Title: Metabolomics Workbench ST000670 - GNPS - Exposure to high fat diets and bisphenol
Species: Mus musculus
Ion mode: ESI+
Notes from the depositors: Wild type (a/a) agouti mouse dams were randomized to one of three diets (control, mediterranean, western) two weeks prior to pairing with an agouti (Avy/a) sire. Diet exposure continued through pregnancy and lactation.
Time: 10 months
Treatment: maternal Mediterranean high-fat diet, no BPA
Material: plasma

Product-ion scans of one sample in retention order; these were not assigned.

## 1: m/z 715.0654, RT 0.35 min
Top (above 50% of base peak)	338.030,340.027
High (20-50%)	342.024,446.026,448.023,501.024
Mid (5-20%)	179.029,285.029,287.026,499.027

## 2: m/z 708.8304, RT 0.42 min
Top (above 50% of base peak)	136.940,234.917,316.919,332.894,414.897,512.873,596.876,610.851
High (20-50%)	694.851,708.826

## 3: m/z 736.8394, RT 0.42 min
Top (above 50% of base peak)	218.944,234.919,300.946,316.919,332.894,464.949,512.876,562.930,610.855,694.847

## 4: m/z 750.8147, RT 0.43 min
Top (above 50% of base peak)	292.875,316.918,472.858,554.860,570.833,610.848,736.843,750.806
High (20-50%)	294.873,726.934

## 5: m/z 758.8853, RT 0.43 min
Top (above 50% of base peak)	316.921,480.928,578.905,758.884
High (20-50%)	218.944,292.874,300.947,562.929,660.914,750.815

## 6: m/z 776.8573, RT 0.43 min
Top (above 50% of base peak)	300.946,316.918,480.927,496.898,578.912,660.901,758.888,776.857
High (20-50%)	136.940,398.927

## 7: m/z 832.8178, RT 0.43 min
Top (above 50% of base peak)	218.943,316.923,496.910,578.903,758.886,776.854
High (20-50%)	382.947,596.878,758.554,832.808

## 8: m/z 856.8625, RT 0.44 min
Top (above 50% of base peak)	316.923,554.863,578.906,594.874,758.884,832.830,856.852
High (20-50%)	300.944,414.907,480.930

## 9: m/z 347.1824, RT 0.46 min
Top (above 50% of base peak)	319.094,347.183
Mid (5-20%)	303.034
Low (below 5%)	136.941,166.949,236.917,274.909,318.917,319.153

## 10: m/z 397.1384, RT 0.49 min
Top (above 50% of base peak)	344.266,397.140
High (20-50%)	362.278
Mid (5-20%)	176.877,298.923,315.087,326.254,343.267,362.302,380.292

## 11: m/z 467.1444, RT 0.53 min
Top (above 50% of base peak)	393.088,453.164,467.147
High (20-50%)	337.024,449.149,450.149
Mid (5-20%)	338.024,394.089
Low (below 5%)	406.961,414.309

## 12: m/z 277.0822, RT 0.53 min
Top (above 50% of base peak)	155.056,175.026
High (20-50%)	88.111,112.896,157.051

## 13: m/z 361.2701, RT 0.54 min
Top (above 50% of base peak)	346.021
High (20-50%)	302.030
Mid (5-20%)	198.021,232.065,277.012,277.083,278.955,279.085,286.004,343.266

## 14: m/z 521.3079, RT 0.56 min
Top (above 50% of base peak)	502.315,521.307
Mid (5-20%)	473.262
Low (below 5%)	415.210,439.202,460.266

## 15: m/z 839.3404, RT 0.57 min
Top (above 50% of base peak)	453.167
High (20-50%)	425.136
Mid (5-20%)	521.309,839.341
Low (below 5%)	502.315

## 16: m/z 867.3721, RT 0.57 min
Top (above 50% of base peak)	453.167
High (20-50%)	867.369
Mid (5-20%)	454.059,454.245,454.557,454.722
Low (below 5%)	454.382,454.411,454.881,455.058

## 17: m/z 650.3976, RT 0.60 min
Top (above 50% of base peak)	453.165
High (20-50%)	219.173,650.405
Mid (5-20%)	415.212,551.137,551.316
Low (below 5%)	454.173,516.333

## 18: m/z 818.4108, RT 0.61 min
Top (above 50% of base peak)	415.210,432.236
High (20-50%)	387.179
Mid (5-20%)	119.085,219.173,281.137,404.206,453.166,650.400,818.406

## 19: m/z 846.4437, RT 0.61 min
Top (above 50% of base peak)	415.210
High (20-50%)	432.237,846.440
Mid (5-20%)	119.086,281.138
Low (below 5%)	135.080

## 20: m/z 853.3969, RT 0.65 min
Top (above 50% of base peak)	437.195,438.198,439.201
High (20-50%)	853.405
Low (below 5%)	851.401

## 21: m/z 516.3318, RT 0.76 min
Top (above 50% of base peak)	473.265,516.332
High (20-50%)	102.127
Mid (5-20%)	415.211
Low (below 5%)	101.108,119.086,473.334

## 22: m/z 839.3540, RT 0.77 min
Top (above 50% of base peak)	453.167
High (20-50%)	425.148
Mid (5-20%)	839.353

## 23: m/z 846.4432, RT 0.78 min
Top (above 50% of base peak)	415.212
High (20-50%)	432.239
Mid (5-20%)	119.086,281.139,846.444

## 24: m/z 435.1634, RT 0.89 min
Top (above 50% of base peak)	415.212
High (20-50%)	119.085,418.221
Mid (5-20%)	120.089,135.080,281.137
Low (below 5%)	133.065,136.084

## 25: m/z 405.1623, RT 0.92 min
Top (above 50% of base peak)	349.096,405.160
High (20-50%)	175.015,293.034
Mid (5-20%)	133.066,212.950,253.135,254.140,332.133,388.192

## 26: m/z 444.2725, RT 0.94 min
Top (above 50% of base peak)	119.085,343.130,399.195,427.212
Mid (5-20%)	59.063,133.063,175.063,287.066,349.097,405.161

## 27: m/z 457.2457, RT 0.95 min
Top (above 50% of base peak)	457.252
High (20-50%)	59.062,444.254
Mid (5-20%)	161.132,198.990,343.130,355.217,399.190,427.212,440.267

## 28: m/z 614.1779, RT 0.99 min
Top (above 50% of base peak)	614.181
High (20-50%)	473.267
Mid (5-20%)	555.167
Low (below 5%)	230.248,473.132,496.157

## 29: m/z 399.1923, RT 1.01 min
Top (above 50% of base peak)	119.086,327.078,343.130,397.201
High (20-50%)	235.145,263.128,399.195
Mid (5-20%)	175.060,227.046,338.977

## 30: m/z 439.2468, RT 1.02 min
Top (above 50% of base peak)	119.085,263.127,397.199,414.243,436.163
High (20-50%)	359.296,383.294,397.228,414.281,419.331
